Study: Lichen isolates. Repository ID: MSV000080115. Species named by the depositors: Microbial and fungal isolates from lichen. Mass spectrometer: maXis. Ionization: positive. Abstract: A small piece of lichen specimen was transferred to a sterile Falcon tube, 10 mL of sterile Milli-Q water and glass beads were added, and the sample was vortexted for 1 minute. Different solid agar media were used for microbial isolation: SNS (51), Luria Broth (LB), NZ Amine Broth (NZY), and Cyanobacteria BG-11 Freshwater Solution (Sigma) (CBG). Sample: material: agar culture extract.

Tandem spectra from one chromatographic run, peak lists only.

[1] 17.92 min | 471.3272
BEGIN PEAKS
(471.329,100)
(469.334,11)
(415.392,8)
(302.099,8)
(468.112,8)
(452.429,7)
(469.077,7)
(271.248,7)
(273.228,6)
(378.394,6)
(392.970,6)
(425.320,6)
(467.901,6)
(371.166,6)
(421.450,6)
(469.207,5)
END PEAKS

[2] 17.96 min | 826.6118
BEGIN PEAKS
(408.308,100)
(250.177,53)
(441.295,40)
(221.175,27)
(409.311,20)
(222.181,18)
(410.319,15)
(251.179,14)
(362.301,12)
(266.171,11)
(178.116,9)
(248.166,9)
(236.161,8)
(406.302,8)
(220.168,8)
(267.173,7)
(823.596,7)
(442.292,6)
END PEAKS

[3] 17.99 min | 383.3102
BEGIN PEAKS
(383.310,100)
(131.086,10)
(241.188,9)
(159.135,8)
(368.349,8)
(205.188,8)
(345.315,8)
(227.182,8)
(105.071,7)
(181.088,7)
(185.136,7)
(252.166,7)
(111.110,7)
(147.043,7)
(135.116,7)
(255.213,7)
(299.169,7)
(368.323,7)
END PEAKS

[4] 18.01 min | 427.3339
BEGIN PEAKS
(427.335,100)
(315.787,6)
(160.075,5)
(301.241,5)
(156.801,5)
(226.178,5)
(294.239,5)
(397.691,5)
(425.296,5)
(283.817,5)
(388.238,5)
(393.743,5)
(311.273,5)
(273.159,4)
(366.354,4)
END PEAKS

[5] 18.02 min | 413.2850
BEGIN PEAKS
(413.285,100)
(317.290,14)
(392.252,13)
(243.997,10)
(392.201,10)
(226.068,10)
(165.029,10)
(411.240,10)
(338.657,9)
(159.801,9)
(356.760,9)
(366.704,9)
(373.236,9)
(145.049,9)
(226.047,9)
(248.893,9)
(231.017,9)
(369.298,9)
END PEAKS

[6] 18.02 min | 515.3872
BEGIN PEAKS
(515.388,100)
(253.155,13)
(467.238,12)
(502.310,11)
(338.235,11)
(501.843,11)
(171.014,10)
(356.835,10)
(466.795,9)
(310.248,9)
(324.175,9)
(455.307,9)
(461.255,9)
(461.359,9)
(130.077,8)
(502.857,8)
(507.341,8)
(513.389,8)
END PEAKS

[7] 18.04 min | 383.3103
BEGIN PEAKS
(383.310,100)
(381.261,10)
(90.989,7)
(235.137,7)
(362.368,6)
(188.225,6)
(197.090,6)
(202.035,6)
(340.142,6)
(218.901,6)
(237.181,6)
(132.073,5)
(302.081,5)
(379.320,5)
(380.030,5)
(245.850,5)
(193.158,5)
(323.158,5)
END PEAKS

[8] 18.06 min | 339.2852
BEGIN PEAKS
(339.285,100)
(270.999,9)
(53.044,8)
(190.144,7)
(61.964,7)
(174.128,7)
(254.194,7)
(337.316,7)
(337.153,7)
(108.120,7)
(337.227,7)
END PEAKS

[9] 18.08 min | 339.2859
BEGIN PEAKS
(339.286,100)
(195.949,11)
(114.093,9)
(301.128,8)
(240.235,7)
(283.185,7)
(337.150,5)
END PEAKS

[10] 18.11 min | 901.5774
BEGIN PEAKS
(901.587,100)
(441.290,16)
(442.299,14)
(481.363,14)
(405.185,7)
(353.202,7)
(410.402,7)
(889.701,7)
(451.282,6)
(796.612,6)
(340.308,6)
(513.356,6)
(590.350,6)
(898.775,6)
(301.142,6)
(301.207,6)
(228.077,6)
(443.276,6)
END PEAKS

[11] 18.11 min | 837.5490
BEGIN PEAKS
(837.556,100)
(173.082,18)
(419.330,15)
(455.321,15)
(805.021,11)
(268.861,10)
(434.246,10)
(260.204,9)
(421.290,9)
(438.224,9)
(834.515,9)
(444.240,9)
(226.946,8)
(273.061,8)
(305.990,8)
(420.328,8)
(819.708,8)
(312.781,8)
END PEAKS

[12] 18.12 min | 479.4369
BEGIN PEAKS
(441.295,100)
(479.436,59)
(461.426,39)
(442.307,24)
(421.361,23)
(321.322,20)
(462.429,20)
(423.379,18)
(477.309,15)
(463.799,11)
(125.110,11)
(476.338,10)
(319.306,10)
(440.698,10)
(422.385,10)
(477.478,10)
(266.165,9)
(424.361,9)
END PEAKS

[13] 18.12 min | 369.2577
BEGIN PEAKS
(369.259,100)
(301.210,9)
(367.170,9)
(367.239,8)
(195.993,7)
(367.322,5)
(236.982,5)
(189.062,5)
(287.184,5)
(284.203,4)
(56.994,4)
(134.855,4)
(185.114,4)
(367.204,4)
END PEAKS

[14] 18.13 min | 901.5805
BEGIN PEAKS
(901.586,100)
(441.290,20)
(481.361,8)
(482.352,5)
(497.356,5)
(548.289,5)
(899.560,5)
(563.309,5)
(562.988,5)
(399.300,4)
(897.745,4)
(899.684,4)
(443.301,4)
(898.799,4)
(882.797,4)
(356.798,4)
(425.275,4)
(744.534,4)
END PEAKS

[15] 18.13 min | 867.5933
BEGIN PEAKS
(867.597,100)
(865.507,10)
(107.963,9)
(441.292,9)
(725.759,8)
(391.214,8)
(487.392,8)
(441.329,8)
(622.892,8)
(164.107,7)
(250.202,7)
(479.454,7)
(664.435,7)
(509.341,7)
(864.495,7)
(369.198,7)
(435.233,7)
(445.327,7)
END PEAKS

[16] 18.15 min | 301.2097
BEGIN PEAKS
(301.210,100)
(257.241,8)
(258.121,7)
(177.954,6)
(261.023,6)
(221.153,6)
(258.195,6)
(299.692,6)
(184.232,6)
(284.182,6)
(168.152,6)
(259.250,6)
(286.142,6)
(166.985,5)
(133.086,5)
(197.036,5)
(256.171,5)
(227.140,5)
END PEAKS

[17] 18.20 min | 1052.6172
BEGIN PEAKS
(1052.619,100)
(387.265,15)
(1034.571,9)
(413.290,9)
(1034.625,8)
(953.735,7)
(1016.556,7)
(1036.609,7)
(664.450,7)
(305.168,6)
(325.290,6)
(217.102,6)
(328.713,6)
(800.524,6)
(1049.693,6)
(437.169,6)
(195.002,6)
(427.333,6)
END PEAKS

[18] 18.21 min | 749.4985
BEGIN PEAKS
(749.498,100)
(408.305,25)
(158.962,13)
(433.208,11)
(361.293,10)
(533.890,10)
(711.098,10)
(217.106,10)
(486.697,10)
(331.273,10)
(537.760,10)
(686.433,10)
(730.737,10)
(361.157,9)
(745.530,9)
(358.073,9)
(526.846,9)
(282.280,9)
END PEAKS

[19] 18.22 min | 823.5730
BEGIN PEAKS
(823.573,100)
(408.308,34)
(221.175,28)
(250.175,23)
(441.294,22)
(362.304,22)
(236.163,18)
(442.297,11)
(266.174,9)
(222.179,8)
(207.158,7)
(409.314,6)
(544.033,6)
(211.236,6)
(136.074,6)
(206.146,5)
(561.803,5)
(192.136,5)
END PEAKS

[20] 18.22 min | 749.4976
BEGIN PEAKS
(749.501,100)
(665.144,11)
(350.957,10)
(336.263,10)
(137.148,8)
(745.550,8)
(180.109,8)
(621.775,8)
(693.766,8)
(170.044,8)
(396.200,8)
(364.174,7)
(565.394,7)
(680.949,7)
(226.951,7)
(360.915,7)
(437.154,7)
(545.287,7)
END PEAKS

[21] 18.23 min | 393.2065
BEGIN PEAKS
(393.206,100)
(324.706,14)
(220.222,12)
(391.258,10)
(349.188,9)
(293.168,9)
(281.715,9)
(224.139,8)
(176.074,8)
(391.191,8)
(251.125,8)
(198.248,8)
(331.171,8)
(328.144,8)
(372.207,5)
END PEAKS

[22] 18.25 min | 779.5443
BEGIN PEAKS
(779.548,100)
(776.592,4)
(144.073,3)
(556.772,3)
(441.291,3)
(208.006,3)
(775.612,3)
(413.290,3)
(691.000,3)
(317.154,3)
(361.275,3)
(363.218,3)
(392.339,3)
(673.543,2)
(759.593,2)
(364.323,2)
(504.108,2)
(358.205,2)
END PEAKS

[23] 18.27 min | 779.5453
BEGIN PEAKS
(779.543,100)
(689.507,4)
(556.283,4)
(229.157,4)
(361.138,4)
(207.043,3)
(362.926,3)
(455.312,3)
(457.360,3)
(775.484,3)
(393.396,3)
(532.039,3)
(775.555,3)
(208.029,3)
(539.784,3)
(155.180,3)
(289.201,3)
(670.070,3)
END PEAKS

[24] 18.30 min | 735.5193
BEGIN PEAKS
(735.520,100)
(733.637,8)
(330.274,6)
(599.187,6)
(556.521,6)
(117.091,5)
(240.067,5)
(188.140,5)
(244.896,5)
(259.232,5)
(639.160,5)
(387.370,4)
(565.890,4)
(731.592,4)
(186.095,4)
(441.290,4)
(614.598,4)
(667.115,4)
END PEAKS

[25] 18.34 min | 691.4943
BEGIN PEAKS
(691.494,100)
(688.374,11)
(237.226,9)
(551.496,9)
(484.916,8)
(649.101,8)
(689.429,8)
(283.133,8)
(502.570,8)
(549.487,7)
(643.505,7)
END PEAKS

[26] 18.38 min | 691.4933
BEGIN PEAKS
(691.498,100)
(549.486,7)
(689.494,5)
(127.147,5)
(282.271,5)
(364.277,5)
(550.480,5)
(552.474,4)
(496.354,4)
(300.055,4)
(677.459,4)
(682.187,4)
(436.293,4)
(537.328,4)
(204.104,4)
(536.510,4)
(551.585,4)
(449.399,4)
END PEAKS

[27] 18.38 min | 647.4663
BEGIN PEAKS
(647.469,100)
(645.471,8)
(107.090,8)
(192.189,6)
(644.492,6)
(629.547,5)
(273.199,5)
(360.020,5)
(499.325,5)
(630.601,5)
(627.472,5)
END PEAKS

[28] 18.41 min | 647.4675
BEGIN PEAKS
(647.471,100)
(645.522,3)
(618.149,2)
(217.094,2)
(151.146,2)
(566.513,2)
(229.137,2)
(289.131,2)
(566.636,2)
(388.914,2)
(414.675,2)
(534.706,2)
(389.919,2)
(334.248,2)
(264.256,2)
(645.841,2)
(576.085,2)
(610.778,2)
END PEAKS

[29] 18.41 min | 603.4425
BEGIN PEAKS
(603.443,100)
(601.459,7)
(241.220,6)
(563.509,6)
(584.735,5)
(559.246,5)
(464.451,5)
(248.135,5)
(561.187,5)
(447.363,5)
(587.405,5)
(601.155,5)
(601.336,5)
(571.527,4)
(190.071,4)
(445.253,4)
(454.672,4)
(523.626,4)
END PEAKS

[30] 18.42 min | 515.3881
BEGIN PEAKS
(515.393,100)
(441.274,13)
(352.255,12)
(455.346,11)
(102.053,11)
(299.064,10)
(513.413,8)
(483.346,8)
(187.113,7)
(201.121,7)
(349.252,7)
(157.168,7)
(282.037,7)
(209.243,7)
(229.128,7)
(360.209,7)
(489.821,7)
(459.276,6)
END PEAKS

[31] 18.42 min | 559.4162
BEGIN PEAKS
(559.419,100)
(557.434,15)
(472.070,6)
(296.282,6)
(439.751,6)
(555.820,5)
(486.124,5)
(476.752,5)
(553.813,5)
(423.239,5)
(487.393,5)
(197.032,5)
(278.196,5)
(409.133,5)
(303.135,4)
(486.559,4)
(519.653,4)
(557.382,4)
END PEAKS

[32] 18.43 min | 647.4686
BEGIN PEAKS
(647.467,100)
(645.483,3)
(550.555,2)
(645.763,2)
(458.458,1)
(559.440,1)
(616.756,1)
(512.128,1)
(475.303,1)
(549.290,1)
(538.327,1)
(639.557,1)
(645.080,1)
(267.142,1)
(447.723,1)
(279.205,1)
(614.805,1)
(627.528,1)
END PEAKS

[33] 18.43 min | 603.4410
BEGIN PEAKS
(603.440,100)
(600.459,3)
(601.464,2)
(282.253,2)
(323.211,2)
(502.735,2)
(353.021,2)
(556.953,2)
(185.114,2)
(476.432,2)
(195.099,2)
(268.132,2)
(285.203,2)
(464.663,2)
(551.209,2)
(347.215,1)
(516.782,1)
(542.000,1)
END PEAKS

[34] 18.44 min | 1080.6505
BEGIN PEAKS
(1080.653,100)
(1066.635,14)
(1060.612,13)
(1075.643,12)
(687.898,11)
(1058.673,11)
(1063.380,10)
(953.537,10)
(453.172,9)
(707.423,9)
(471.281,8)
(618.319,8)
(1044.615,8)
(983.684,8)
(1077.949,8)
(671.584,8)
(741.872,8)
(1078.746,8)
END PEAKS

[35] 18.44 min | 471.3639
BEGIN PEAKS
(471.364,100)
(469.321,9)
(226.184,6)
(453.028,6)
(232.823,5)
(439.920,5)
(254.247,5)
(469.368,5)
(213.830,5)
(295.017,5)
(439.306,5)
(241.108,5)
(367.710,5)
(453.104,4)
(468.295,4)
END PEAKS

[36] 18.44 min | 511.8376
BEGIN PEAKS
(338.228,100)
(508.545,69)
(227.170,42)
(199.179,40)
(334.224,38)
(310.236,36)
(511.838,31)
(197.126,30)
(337.189,30)
(455.263,29)
(488.828,29)
(183.107,28)
(496.192,28)
(509.548,28)
(130.049,27)
(441.263,26)
(213.164,25)
(328.185,25)
END PEAKS

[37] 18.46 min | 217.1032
BEGIN PEAKS
(217.103,100)
(179.785,9)
(55.998,7)
(148.997,5)
(151.027,5)
(131.079,5)
(73.977,5)
(126.069,5)
END PEAKS

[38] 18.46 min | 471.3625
BEGIN PEAKS
(471.362,100)
(469.380,12)
(450.782,7)
(144.094,6)
(151.084,6)
(116.933,5)
(265.971,5)
(227.881,5)
(329.125,5)
(452.436,4)
(254.244,4)
(336.930,4)
(337.149,4)
(417.332,4)
(385.035,4)
(469.788,4)
(389.057,4)
(432.889,4)
END PEAKS

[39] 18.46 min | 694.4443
BEGIN PEAKS
(694.444,100)
(691.453,17)
(549.483,15)
(691.993,15)
(692.493,15)
(691.516,12)
(691.158,11)
(455.336,10)
(425.077,9)
(277.081,8)
(125.099,8)
(397.339,8)
(674.854,8)
(362.326,8)
(303.262,8)
(326.206,7)
(550.502,7)
(217.105,7)
END PEAKS

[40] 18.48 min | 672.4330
BEGIN PEAKS
(672.435,100)
(603.438,12)
(670.462,7)
(527.362,6)
(670.902,6)
(670.551,6)
(669.623,5)
(102.065,5)
(111.993,5)
(669.660,5)
(355.082,5)
(441.320,5)
(146.110,5)
(455.261,4)
(251.126,4)
(378.310,4)
(669.944,4)
(299.045,4)
END PEAKS

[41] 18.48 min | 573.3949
BEGIN PEAKS
(573.395,100)
(215.148,8)
(185.082,8)
(254.254,7)
(518.254,6)
(139.074,6)
(231.202,6)
(233.125,6)
(173.152,6)
(477.334,6)
(569.857,6)
(245.240,6)
(171.864,5)
(153.092,5)
(419.271,5)
(540.335,5)
(418.355,5)
(468.233,5)
END PEAKS

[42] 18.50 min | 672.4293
BEGIN PEAKS
(672.434,100)
(230.183,3)
(416.159,3)
(603.449,3)
(670.439,3)
(670.653,3)
(371.105,3)
(133.086,3)
(317.268,3)
(378.303,3)
(377.300,3)
(523.798,3)
(371.181,3)
(542.377,3)
(564.174,3)
(205.796,3)
(287.120,3)
(537.715,3)
END PEAKS

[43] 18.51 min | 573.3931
BEGIN PEAKS
(573.396,100)
(527.400,5)
(411.224,4)
(284.253,4)
(571.083,4)
(570.104,4)
(264.175,4)
(371.174,4)
(402.317,3)
(459.164,3)
(513.374,3)
(486.294,3)
(543.356,3)
(570.332,3)
(173.076,3)
(447.670,3)
(223.070,3)
(406.287,3)
END PEAKS

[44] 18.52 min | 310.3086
BEGIN PEAKS
(310.310,100)
(268.300,28)
(184.163,10)
(212.205,8)
(128.143,6)
(285.843,5)
(222.182,5)
(304.849,5)
(220.134,4)
(125.133,4)
(232.897,4)
(170.151,4)
(155.101,4)
(240.222,4)
(295.141,4)
(158.094,4)
(184.208,4)
(226.224,4)
END PEAKS

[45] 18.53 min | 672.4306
BEGIN PEAKS
(672.432,100)
(669.951,15)
(670.437,7)
(643.799,6)
(666.053,6)
(384.767,5)
(669.654,5)
(250.173,5)
(670.508,5)
(560.323,5)
(656.578,5)
(661.419,5)
(348.199,5)
(377.288,5)
(534.231,5)
(344.754,5)
(165.994,5)
(455.291,4)
END PEAKS

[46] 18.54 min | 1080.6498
BEGIN PEAKS
(1080.656,100)
(1077.632,23)
(1076.629,11)
(1062.629,10)
(177.093,10)
(1078.637,9)
(738.480,9)
(384.107,8)
(457.314,8)
(550.426,8)
(1064.635,8)
(1009.354,8)
(472.433,8)
(623.489,8)
(410.288,7)
(686.471,7)
(911.571,7)
(353.295,7)
END PEAKS

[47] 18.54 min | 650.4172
BEGIN PEAKS
(650.421,100)
(648.445,17)
(647.453,12)
(339.282,10)
(647.952,9)
(340.288,9)
(647.926,6)
(216.921,5)
(226.945,5)
(332.282,4)
(383.304,4)
(643.708,4)
(647.584,4)
(217.101,4)
(564.458,4)
(491.413,4)
(563.607,4)
(635.218,4)
END PEAKS

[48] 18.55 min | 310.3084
BEGIN PEAKS
(310.309,100)
(268.301,25)
(198.183,6)
(226.209,5)
(269.300,5)
(142.158,4)
(184.172,3)
(184.207,3)
(212.201,3)
(255.250,3)
(171.189,2)
(156.138,2)
(189.215,2)
(221.219,2)
(266.284,2)
(100.113,2)
(226.242,2)
(121.100,2)
END PEAKS

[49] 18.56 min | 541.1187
BEGIN PEAKS
(541.121,100)
(538.616,14)
(441.299,13)
(538.787,10)
(405.269,10)
(519.340,10)
(365.186,9)
(455.355,9)
(539.396,9)
(301.318,9)
(537.379,9)
(319.299,8)
(384.147,8)
(471.365,8)
(537.796,8)
(323.295,8)
(526.079,8)
(479.302,8)
END PEAKS

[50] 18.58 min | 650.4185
BEGIN PEAKS
(650.421,100)
(339.286,52)
(647.450,35)
(133.091,12)
(73.903,11)
(647.928,11)
(307.384,10)
(537.309,10)
(146.115,9)
(595.468,8)
(295.172,8)
(340.292,8)
(647.967,8)
(263.238,8)
(645.119,7)
(341.293,7)
(515.351,7)
(632.550,7)
END PEAKS

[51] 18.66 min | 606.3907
BEGIN PEAKS
(606.394,100)
(603.445,22)
(604.423,17)
(603.397,10)
(287.170,9)
(289.739,8)
(603.540,8)
(338.302,8)
(340.344,7)
(603.919,7)
(181.074,7)
(511.832,6)
(603.503,6)
(557.354,6)
(595.899,6)
(455.282,6)
(265.162,5)
(604.582,5)
END PEAKS

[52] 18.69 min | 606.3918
BEGIN PEAKS
(606.390,100)
(603.440,21)
(604.438,17)
(161.144,9)
(603.917,9)
(603.523,9)
(604.366,8)
(596.360,8)
(604.319,8)
(338.304,7)
(510.355,7)
(602.461,7)
(561.434,7)
(221.138,6)
(602.180,6)
(363.255,6)
(555.808,6)
(603.401,6)
END PEAKS

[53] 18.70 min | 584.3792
BEGIN PEAKS
(584.380,100)
(581.892,9)
(135.102,8)
(555.564,7)
(441.337,7)
(360.744,7)
(431.272,6)
(153.055,6)
(255.232,6)
(506.585,6)
(276.183,6)
(261.136,5)
(313.309,5)
(287.146,5)
(338.313,5)
(582.540,5)
(166.078,5)
(582.411,4)
END PEAKS

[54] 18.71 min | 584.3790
BEGIN PEAKS
(584.378,100)
(203.033,5)
(317.229,4)
(499.342,4)
(581.378,3)
(285.258,3)
(283.164,3)
(309.190,3)
(329.302,3)
(401.267,3)
(573.381,3)
(344.259,3)
(517.381,3)
(171.097,3)
(582.407,3)
END PEAKS

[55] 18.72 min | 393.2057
BEGIN PEAKS
(393.206,100)
(391.031,9)
(390.323,9)
(330.047,9)
(245.186,9)
(332.746,9)
(100.076,8)
(270.282,8)
(391.296,8)
(201.112,7)
(349.177,7)
(389.965,7)
(288.328,7)
(391.236,6)
(271.048,6)
END PEAKS

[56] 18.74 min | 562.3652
BEGIN PEAKS
(562.369,100)
(560.412,17)
(559.393,15)
(560.375,11)
(268.225,5)
(520.329,5)
(520.692,5)
(551.377,5)
(131.073,5)
(310.834,5)
(313.324,5)
(558.789,5)
(133.084,5)
(473.416,5)
(560.146,4)
(322.247,4)
(501.279,4)
(559.118,4)
END PEAKS

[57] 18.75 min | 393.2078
BEGIN PEAKS
(393.208,100)
(391.320,15)
(252.126,11)
(196.769,9)
(391.250,7)
(374.302,7)
(264.891,6)
(217.937,6)
(346.201,6)
(368.201,6)
(391.363,5)
(391.196,5)
END PEAKS

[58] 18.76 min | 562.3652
BEGIN PEAKS
(562.367,100)
(560.392,8)
(559.389,7)
(559.441,3)
(313.310,3)
(551.884,3)
(551.367,2)
(388.775,2)
(482.269,2)
(546.806,2)
(546.436,2)
(559.511,2)
(225.287,2)
(177.109,2)
(560.492,2)
(461.252,2)
(439.241,2)
(315.165,2)
END PEAKS

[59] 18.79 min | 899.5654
BEGIN PEAKS
(899.568,100)
(895.590,31)
(481.370,21)
(896.602,21)
(479.268,20)
(897.766,13)
(897.607,13)
(470.318,12)
(441.288,12)
(482.363,11)
(455.306,11)
(465.348,10)
(212.198,10)
(466.379,10)
(456.304,9)
(455.406,9)
(456.047,9)
(760.653,9)
END PEAKS

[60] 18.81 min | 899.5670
BEGIN PEAKS
(899.573,100)
(895.596,21)
(896.592,17)
(897.579,8)
(896.790,8)
(355.266,6)
(441.293,6)
(149.056,5)
(356.167,5)
(177.019,5)
(219.214,5)
(469.931,5)
(481.368,5)
(146.115,5)
(537.383,5)
(895.691,5)
(484.387,5)
(442.291,4)
END PEAKS

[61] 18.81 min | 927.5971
BEGIN PEAKS
(927.604,100)
(925.815,9)
(564.496,9)
(925.565,9)
(505.427,6)
(207.100,6)
(617.589,6)
(527.376,6)
(401.284,6)
(261.130,6)
(504.345,6)
(507.381,6)
(789.683,6)
(467.393,5)
(469.317,5)
(795.691,5)
(435.329,5)
(481.373,5)
END PEAKS

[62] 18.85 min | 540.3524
BEGIN PEAKS
(540.355,100)
(417.244,5)
(299.255,4)
(441.294,4)
(144.070,4)
(417.738,4)
(300.247,3)
(301.072,3)
(529.356,3)
(162.055,3)
(485.324,3)
(315.115,3)
(175.135,3)
(371.196,3)
(280.177,3)
(338.130,3)
(538.372,3)
(161.119,3)
END PEAKS

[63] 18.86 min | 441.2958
BEGIN PEAKS
(441.296,100)
(439.244,14)
(438.399,13)
(439.371,8)
(72.945,8)
(206.124,8)
(438.249,7)
(286.206,7)
(438.832,6)
(369.947,6)
(403.267,6)
(371.177,6)
(380.298,6)
(187.088,5)
(439.300,5)
(306.038,5)
(173.073,5)
(232.982,5)
END PEAKS

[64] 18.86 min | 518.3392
BEGIN PEAKS
(518.341,100)
(515.353,15)
(516.371,13)
(515.393,13)
(395.225,6)
(177.167,5)
(299.051,5)
(145.018,5)
(503.102,5)
(158.966,5)
(352.255,5)
(506.935,5)
(507.362,5)
(133.083,5)
(297.344,5)
(473.341,5)
(481.866,5)
(359.234,5)
END PEAKS

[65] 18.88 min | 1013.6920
BEGIN PEAKS
(1013.700,100)
(1011.772,7)
(927.605,6)
(201.089,6)
(432.919,5)
(869.811,5)
(559.475,5)
(563.478,5)
(503.313,5)
(862.916,5)
(48.057,5)
(628.908,5)
(723.552,5)
(364.064,4)
(700.034,4)
(419.210,4)
(435.354,4)
(441.279,4)
END PEAKS

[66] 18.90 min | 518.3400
BEGIN PEAKS
(518.341,100)
(507.367,5)
(515.392,5)
(515.355,4)
(515.880,4)
(516.377,4)
(254.143,3)
(344.049,3)
(210.113,3)
(232.123,2)
(294.687,2)
(395.224,2)
(483.367,2)
(515.496,2)
(391.945,2)
(498.044,2)
(507.846,2)
(153.050,2)
END PEAKS

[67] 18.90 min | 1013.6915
BEGIN PEAKS
(1013.693,100)
(928.566,7)
(927.600,7)
(245.174,6)
(473.221,6)
(217.103,6)
(583.888,5)
(141.104,5)
(445.382,5)
(466.207,5)
(876.846,5)
(1012.183,5)
(570.185,4)
(929.370,4)
(473.375,4)
(542.276,4)
(951.563,4)
(996.898,4)
END PEAKS

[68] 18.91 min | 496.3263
BEGIN PEAKS
(496.331,100)
(455.311,31)
(456.309,16)
(494.570,10)
(438.132,8)
(217.109,7)
(163.091,7)
(416.984,7)
(473.771,7)
(493.453,7)
(335.719,7)
(319.256,6)
(384.236,6)
(453.789,6)
(447.316,6)
(475.171,6)
(313.310,6)
(465.403,6)
END PEAKS

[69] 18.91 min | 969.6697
BEGIN PEAKS
(969.668,100)
(899.560,28)
(900.576,13)
(519.387,13)
(452.204,12)
(357.724,11)
(967.567,11)
(808.549,10)
(469.884,10)
(535.408,10)
(104.991,9)
(496.346,9)
(548.434,9)
(740.889,9)
(844.134,9)
(446.849,9)
(197.085,8)
(729.706,8)
END PEAKS

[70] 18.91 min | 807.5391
BEGIN PEAKS
(807.544,100)
(375.292,10)
(398.204,9)
(805.015,8)
(357.148,8)
(455.304,8)
(478.387,8)
(599.394,8)
(149.012,8)
(415.332,7)
(143.083,7)
(182.973,7)
(354.314,7)
(619.396,7)
(761.531,7)
(319.217,7)
(376.292,7)
(627.541,6)
END PEAKS

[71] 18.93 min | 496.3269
BEGIN PEAKS
(496.328,100)
(455.316,15)
(457.328,5)
(226.949,4)
(475.410,4)
(494.338,4)
(493.374,4)
(243.942,4)
(477.421,4)
(253.123,4)
(309.012,4)
(348.980,4)
(380.197,4)
(426.746,4)
(474.976,4)
(456.307,4)
(456.341,4)
(475.466,4)
END PEAKS

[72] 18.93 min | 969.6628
BEGIN PEAKS
(969.672,100)
(671.334,10)
(899.583,8)
(967.564,8)
(407.170,6)
(198.097,6)
(425.341,6)
(337.138,6)
(577.035,6)
(966.807,6)
(543.486,6)
(173.087,5)
(892.285,5)
(311.150,5)
(465.348,5)
(429.106,5)
(251.116,5)
(480.230,5)
END PEAKS

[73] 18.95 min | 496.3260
BEGIN PEAKS
(496.328,100)
(455.309,13)
(457.317,3)
(477.435,3)
(456.318,3)
(494.576,2)
(211.144,2)
(489.913,2)
(447.333,2)
(254.140,2)
(493.850,2)
(232.132,2)
(172.051,2)
(122.097,2)
(407.218,2)
(455.122,2)
(210.115,2)
(485.311,2)
END PEAKS

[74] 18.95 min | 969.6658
BEGIN PEAKS
(969.667,100)
(899.570,11)
(965.864,6)
(967.643,6)
(201.089,5)
(900.581,5)
(965.757,5)
(513.363,5)
(427.281,5)
(61.066,5)
(418.232,5)
(921.563,5)
(953.798,5)
(95.088,5)
(413.296,5)
(527.453,5)
(534.392,4)
(556.419,4)
END PEAKS
